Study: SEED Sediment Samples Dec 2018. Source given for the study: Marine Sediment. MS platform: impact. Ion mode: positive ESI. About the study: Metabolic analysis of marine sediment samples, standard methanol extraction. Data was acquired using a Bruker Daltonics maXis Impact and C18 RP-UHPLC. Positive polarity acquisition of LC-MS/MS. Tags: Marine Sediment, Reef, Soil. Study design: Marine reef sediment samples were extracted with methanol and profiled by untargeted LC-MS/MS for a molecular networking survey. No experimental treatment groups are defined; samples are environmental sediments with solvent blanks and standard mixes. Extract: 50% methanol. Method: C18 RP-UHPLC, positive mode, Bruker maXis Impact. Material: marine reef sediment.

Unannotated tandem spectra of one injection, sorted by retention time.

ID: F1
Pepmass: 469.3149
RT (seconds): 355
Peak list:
171.062, 4
173.077, 3
215.090, 7
217.102, 2
259.114, 39
260.120, 4
261.130, 4
262.130, 2
321.244, 2
365.266, 2
467.295, 5
469.313, 100

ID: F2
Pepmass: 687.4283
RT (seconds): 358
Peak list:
89.060, 2
185.153, 3
343.133, 2
684.389, 3
685.413, 5
685.890, 3
687.430, 100

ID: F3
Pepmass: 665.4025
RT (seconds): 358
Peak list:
199.133, 4
321.250, 10
339.257, 6
622.032, 8
662.358, 8
663.394, 12
665.407, 100

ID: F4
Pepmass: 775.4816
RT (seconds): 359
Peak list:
185.151, 2
323.258, 3
459.227, 2
772.452, 6
773.455, 7
775.481, 100

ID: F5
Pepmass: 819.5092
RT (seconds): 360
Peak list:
87.045, 1
177.111, 1
226.960, 1
323.256, 2
459.231, 2
724.399, 1
767.383, 3
779.374, 1
815.475, 2
816.481, 4
817.405, 2
817.474, 5
817.968, 3
819.506, 100

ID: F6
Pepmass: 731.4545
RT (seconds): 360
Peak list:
323.263, 3
728.426, 11
729.426, 10
729.923, 3
731.456, 100

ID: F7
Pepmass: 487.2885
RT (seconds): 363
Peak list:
165.129, 11
265.078, 8
277.217, 12
295.226, 7
296.230, 10
339.258, 13
485.278, 7
487.288, 100

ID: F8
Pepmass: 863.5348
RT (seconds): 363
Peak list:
89.059, 2
134.088, 2
279.228, 2
323.258, 20
324.265, 4
767.371, 3
859.497, 3
860.503, 5
861.514, 6
861.579, 2
863.531, 100

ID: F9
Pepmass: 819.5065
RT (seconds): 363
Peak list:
133.084, 10
158.967, 5
323.260, 16
815.483, 4
816.486, 15
816.959, 5
817.433, 7
817.490, 13
819.509, 100

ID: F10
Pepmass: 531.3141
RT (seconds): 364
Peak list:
89.060, 11
125.093, 4
165.126, 4
277.214, 7
295.224, 16
323.261, 7
339.254, 12
529.302, 8
529.799, 5
531.314, 100

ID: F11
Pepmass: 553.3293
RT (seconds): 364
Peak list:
295.227, 8
321.241, 5
323.257, 13
339.254, 6
551.319, 21
553.326, 100

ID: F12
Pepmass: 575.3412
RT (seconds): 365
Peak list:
133.089, 5
199.139, 5
213.151, 5
295.226, 7
321.245, 9
323.257, 8
324.259, 6
339.249, 6
573.332, 6
575.341, 100

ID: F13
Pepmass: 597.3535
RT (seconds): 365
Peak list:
89.059, 5
295.224, 5
531.308, 5
595.348, 7
595.841, 5
597.353, 100

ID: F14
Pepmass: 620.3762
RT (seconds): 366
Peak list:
125.990, 7
269.935, 6
289.946, 6
290.928, 5
291.935, 4
331.953, 11
333.952, 4
351.959, 7
373.962, 5
393.970, 23
395.966, 5
411.980, 4
413.978, 17
415.972, 13
455.986, 21
457.985, 4
475.995, 19
477.988, 33
478.996, 4
540.006, 100
541.010, 10
558.017, 30
559.019, 4
620.378, 9

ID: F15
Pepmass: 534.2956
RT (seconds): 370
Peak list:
81.070, 7
95.083, 13
137.131, 100
138.134, 14
148.038, 20
149.022, 76
150.027, 15
154.158, 37
165.065, 11
166.049, 51
177.064, 9
216.102, 11
283.179, 10
284.166, 27
285.167, 9
292.678, 15
301.191, 18
302.174, 33
430.210, 12
437.314, 7
448.224, 98
449.225, 40
451.775, 9
452.277, 7
466.235, 18
467.238, 10
532.329, 9
534.294, 9

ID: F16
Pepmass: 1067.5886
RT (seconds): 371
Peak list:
137.129, 3
200.950, 1
300.197, 2
302.174, 5
303.177, 2
307.264, 1
437.313, 1
448.221, 5
449.219, 6
454.343, 2
466.233, 6
467.234, 1
468.229, 1
583.364, 1
584.359, 1
601.371, 2
602.360, 16
603.366, 6
605.370, 1
748.407, 5
749.406, 3
766.420, 4
767.414, 2
768.391, 1
902.546, 8
903.545, 4
1049.574, 1
1067.586, 100

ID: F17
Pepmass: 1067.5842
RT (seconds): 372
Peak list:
137.132, 4
148.039, 1
154.158, 1
166.049, 2
284.166, 2
300.205, 3
301.184, 2
302.173, 7
303.182, 2
448.224, 9
449.212, 4
450.209, 1
466.236, 7
467.242, 2
583.362, 2
584.366, 1
601.374, 2
602.361, 16
603.363, 7
604.371, 1
748.409, 6
749.406, 2
750.411, 1
766.413, 6
767.407, 3
902.540, 3
903.549, 2
1067.583, 100

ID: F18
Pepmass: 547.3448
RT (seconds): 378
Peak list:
140.068, 3
149.021, 9
166.047, 4
199.169, 3
200.171, 4
302.178, 4
371.161, 5
545.306, 9
547.345, 100

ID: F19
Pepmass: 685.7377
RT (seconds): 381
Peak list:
89.060, 4
133.086, 8
216.919, 3
307.263, 8
308.268, 3
309.273, 3
525.292, 8
569.318, 4
613.342, 3
625.337, 4
641.715, 4
642.054, 3
683.388, 9
683.735, 5
683.892, 4
685.737, 100

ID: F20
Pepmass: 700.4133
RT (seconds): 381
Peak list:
89.060, 6
133.085, 12
144.077, 4
226.951, 2
307.263, 9
308.266, 3
310.857, 2
393.207, 2
569.312, 2
613.337, 5
644.008, 4
656.043, 3
656.386, 8
656.722, 3
657.371, 3
698.071, 5
698.400, 4
698.733, 5
700.414, 100

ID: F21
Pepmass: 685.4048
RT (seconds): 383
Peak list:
81.068, 4
89.060, 5
95.087, 3
133.085, 10
163.146, 3
177.111, 4
264.240, 3
307.264, 21
308.265, 5
357.147, 4
393.211, 2
481.272, 2
641.369, 4
642.401, 2
657.362, 3
669.362, 2
683.057, 2
683.400, 5
683.724, 6
685.403, 100

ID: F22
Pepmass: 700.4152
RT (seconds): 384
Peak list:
89.059, 4
133.083, 4
151.093, 2
177.110, 5
263.245, 3
307.264, 21
308.269, 4
644.007, 4
656.046, 7
656.388, 9
656.726, 5
662.885, 4
685.387, 3
696.906, 2
697.390, 2
698.069, 3
698.399, 5
698.741, 3
698.905, 2
700.413, 100

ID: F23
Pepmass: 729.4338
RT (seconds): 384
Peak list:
89.058, 5
133.084, 5
177.112, 2
226.953, 2
307.261, 18
308.265, 2
349.183, 2
393.207, 2
397.204, 2
437.232, 2
481.269, 2
569.310, 2
613.361, 2
685.410, 7
685.731, 8
686.072, 5
686.411, 2
689.400, 2
701.389, 2
713.404, 2
714.748, 3
726.747, 2
727.427, 5
727.760, 5
729.430, 100

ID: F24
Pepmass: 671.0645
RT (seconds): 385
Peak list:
83.085, 5
89.060, 10
95.085, 10
133.085, 17
135.114, 5
263.920, 5
305.158, 6
307.264, 21
308.265, 5
481.259, 5
525.277, 6
569.313, 7
651.882, 9
652.124, 6
652.377, 5
669.331, 4
671.064, 100

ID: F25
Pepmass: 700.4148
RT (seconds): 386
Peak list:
89.060, 4
131.068, 5
133.084, 13
307.260, 17
444.222, 5
652.126, 5
685.158, 6
697.406, 7
698.403, 10
700.415, 100

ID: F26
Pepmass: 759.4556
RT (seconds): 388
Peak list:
133.084, 3
140.069, 5
177.111, 4
307.264, 12
308.264, 2
525.281, 2
569.319, 2
668.386, 2
693.423, 2
701.399, 4
714.757, 4
715.429, 2
755.771, 3
757.449, 5
759.460, 100

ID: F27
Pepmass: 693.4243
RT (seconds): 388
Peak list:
89.057, 1
123.117, 2
133.085, 9
158.960, 1
177.110, 1
226.951, 2
307.261, 6
308.266, 4
399.180, 1
647.046, 2
670.718, 2
675.395, 1
676.065, 1
690.077, 6
690.410, 15
690.744, 6
690.907, 1
691.079, 5
691.412, 3
691.744, 1
693.422, 100

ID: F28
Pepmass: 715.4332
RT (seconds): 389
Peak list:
89.058, 1
133.085, 4
145.084, 1
177.109, 1
179.178, 1
216.923, 1
221.137, 1
307.263, 8
308.269, 3
309.268, 1
481.255, 1
525.292, 2
613.351, 1
646.385, 1
654.367, 1
657.367, 1
675.737, 2
690.073, 3
690.409, 2
690.731, 1
694.730, 1
712.432, 2
712.924, 1
713.365, 1
713.437, 2
715.435, 100

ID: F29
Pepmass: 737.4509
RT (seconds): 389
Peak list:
89.059, 2
95.084, 1
133.084, 3
175.097, 1
177.109, 1
177.161, 1
307.261, 9
308.267, 2
427.196, 1
569.305, 1
631.354, 1
671.394, 1
680.397, 1
690.074, 1
690.406, 1
690.743, 1
719.760, 1
734.101, 2
734.437, 4
734.768, 3
734.934, 1
735.105, 2
735.437, 1
737.448, 100

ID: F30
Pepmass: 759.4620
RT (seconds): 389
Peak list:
89.058, 2
133.085, 4
177.110, 2
307.263, 9
308.267, 2
309.276, 1
481.259, 1
525.290, 1
569.324, 1
669.363, 1
693.425, 1
693.923, 2
734.103, 1
734.438, 1
756.445, 1
756.953, 1
757.455, 1
759.461, 100

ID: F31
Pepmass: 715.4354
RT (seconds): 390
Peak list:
89.058, 2
123.116, 1
131.068, 1
133.084, 5
145.084, 1
177.111, 1
221.137, 1
245.226, 1
307.262, 11
308.266, 3
309.270, 1
525.285, 1
569.319, 1
646.382, 1
675.404, 1
690.073, 1
690.409, 2
690.744, 1
691.077, 1
712.427, 2
712.926, 2
713.416, 1
715.434, 100

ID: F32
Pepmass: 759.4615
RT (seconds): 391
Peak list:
89.059, 1
95.085, 1
109.101, 1
133.085, 3
177.111, 2
245.225, 1
263.236, 1
307.262, 12
308.267, 2
693.419, 2
693.922, 1
734.440, 1
756.452, 2
756.952, 1
757.451, 1
759.460, 100

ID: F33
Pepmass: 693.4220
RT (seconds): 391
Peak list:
89.059, 3
133.084, 5
177.112, 2
263.235, 1
307.263, 12
308.266, 3
646.047, 2
646.383, 2
646.716, 1
675.401, 1
675.734, 1
690.072, 10
690.408, 17
690.744, 11
690.911, 1
691.077, 5
691.416, 2
693.421, 100

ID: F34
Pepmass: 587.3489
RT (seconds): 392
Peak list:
89.059, 4
109.100, 1
133.085, 3
177.111, 3
307.261, 16
308.264, 3
309.275, 2
349.185, 1
393.212, 1
437.233, 3
449.235, 2
481.259, 3
493.256, 1
525.286, 3
537.286, 2
543.319, 2
543.658, 2
569.316, 3
581.316, 2
584.358, 3
585.338, 4
585.673, 3
587.347, 100

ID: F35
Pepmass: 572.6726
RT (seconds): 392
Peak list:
89.060, 5
95.083, 1
133.085, 4
177.110, 2
233.073, 1
245.228, 2
263.236, 2
284.198, 2
307.263, 14
308.264, 4
309.278, 2
349.179, 2
393.215, 2
405.214, 2
437.238, 2
481.258, 2
525.285, 3
556.574, 2
569.313, 4
570.664, 4
571.007, 2
572.671, 100

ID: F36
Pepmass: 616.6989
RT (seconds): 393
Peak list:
89.057, 1
95.085, 3
133.084, 3
177.112, 2
289.945, 2
307.263, 13
308.267, 3
331.951, 3
351.961, 2
393.209, 2
393.969, 2
415.971, 2
455.979, 2
475.995, 3
477.989, 4
493.270, 1
525.291, 2
540.006, 13
558.016, 4
569.316, 2
572.669, 3
573.004, 4
573.672, 2
581.313, 2
613.333, 3
614.689, 3
615.025, 3
616.697, 100

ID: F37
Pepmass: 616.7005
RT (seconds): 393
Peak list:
81.069, 1
89.058, 5
95.084, 1
133.085, 4
177.112, 1
245.225, 2
263.233, 2
284.199, 2
307.264, 13
308.267, 3
328.221, 1
393.971, 4
413.980, 4
415.969, 2
437.233, 2
455.990, 3
476.000, 3
477.988, 4
525.294, 2
540.007, 14
558.017, 5
569.317, 2
572.675, 4
573.007, 2
613.337, 2
614.694, 4
615.028, 3
616.699, 100

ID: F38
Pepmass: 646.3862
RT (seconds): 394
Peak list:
81.068, 1
89.058, 4
121.099, 1
133.086, 4
177.111, 1
284.199, 1
307.262, 12
308.265, 2
537.291, 1
602.021, 6
602.357, 7
602.701, 3
603.037, 1
631.367, 1
631.705, 1
644.046, 2
644.376, 3
644.713, 1
646.384, 100

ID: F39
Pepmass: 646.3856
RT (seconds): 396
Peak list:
89.058, 6
133.084, 13
213.185, 39
214.185, 12
284.696, 8
307.261, 17
371.162, 7
372.170, 6
602.017, 10
602.349, 8
644.023, 6
644.380, 28
644.880, 14
646.384, 100

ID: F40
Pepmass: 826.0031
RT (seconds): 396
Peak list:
128.954, 1
133.086, 2
177.110, 3
218.919, 2
307.261, 9
308.267, 2
371.158, 2
759.452, 3
759.970, 4
760.457, 2
823.480, 6
824.494, 3
826.001, 100

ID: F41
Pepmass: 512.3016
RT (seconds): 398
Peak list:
81.070, 7
95.083, 12
105.033, 61
106.037, 6
122.061, 19
137.131, 100
148.038, 26
149.022, 57
154.158, 27
165.064, 11
166.049, 30
178.051, 7
258.184, 29
283.180, 10
284.163, 37
285.169, 10
287.065, 13
301.190, 14
302.178, 16
404.245, 12
405.219, 10
430.215, 9
431.217, 6
447.238, 9
448.221, 42
449.213, 18
466.233, 14
512.299, 19

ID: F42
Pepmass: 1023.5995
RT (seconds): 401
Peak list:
137.137, 7
258.182, 13
404.236, 5
466.252, 11
602.371, 11
603.360, 7
749.446, 6
902.534, 9
1023.596, 100

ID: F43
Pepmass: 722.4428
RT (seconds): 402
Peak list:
81.069, 1
89.061, 1
102.067, 1
131.067, 1
133.085, 1
137.129, 1
144.074, 1
155.098, 1
177.111, 2
200.952, 1
226.949, 1
232.126, 1
284.165, 1
307.263, 8
308.264, 3
309.273, 1
371.161, 1
437.253, 1
656.407, 2
665.392, 1
705.456, 1
719.404, 1
720.407, 1
722.442, 100

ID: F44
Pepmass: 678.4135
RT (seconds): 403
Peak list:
89.059, 1
133.085, 1
177.111, 1
307.262, 6
308.268, 2
343.220, 1
612.375, 2
612.881, 2
613.388, 1
621.361, 1
621.866, 1
675.396, 1
675.914, 1
678.417, 100

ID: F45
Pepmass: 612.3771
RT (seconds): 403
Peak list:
89.060, 1
133.085, 1
177.111, 1
307.262, 6
308.267, 1
555.324, 1
609.367, 1
612.377, 100

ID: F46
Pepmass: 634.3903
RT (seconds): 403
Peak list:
89.058, 1
133.086, 1
177.111, 1
307.263, 6
308.266, 2
355.213, 1
568.352, 2
568.851, 2
577.334, 1
631.378, 1
631.883, 1
632.385, 1
634.390, 100

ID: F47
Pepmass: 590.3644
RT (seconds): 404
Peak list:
89.058, 1
95.084, 1
133.084, 1
307.263, 6
308.265, 2
524.323, 1
533.310, 1
587.357, 1
590.364, 100

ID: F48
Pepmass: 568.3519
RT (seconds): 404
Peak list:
89.058, 1
109.100, 1
133.085, 1
307.263, 6
308.268, 1
511.295, 1
565.342, 1
565.842, 1
568.350, 100

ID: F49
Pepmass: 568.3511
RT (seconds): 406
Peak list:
89.058, 1
95.085, 1
133.085, 2
284.194, 1
307.262, 5
308.267, 1
309.278, 1
453.317, 1
497.344, 1
565.337, 1
565.842, 1
566.350, 1
568.350, 100

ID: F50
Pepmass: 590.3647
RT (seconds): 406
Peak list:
89.058, 1
133.086, 2
307.262, 6
308.267, 2
587.405, 6
587.861, 1
588.352, 1
588.405, 1
590.364, 100

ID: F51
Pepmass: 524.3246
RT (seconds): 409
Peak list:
133.084, 2
227.201, 3
307.264, 6
308.262, 3
458.280, 2
521.816, 3
522.305, 3
522.808, 4
524.322, 100
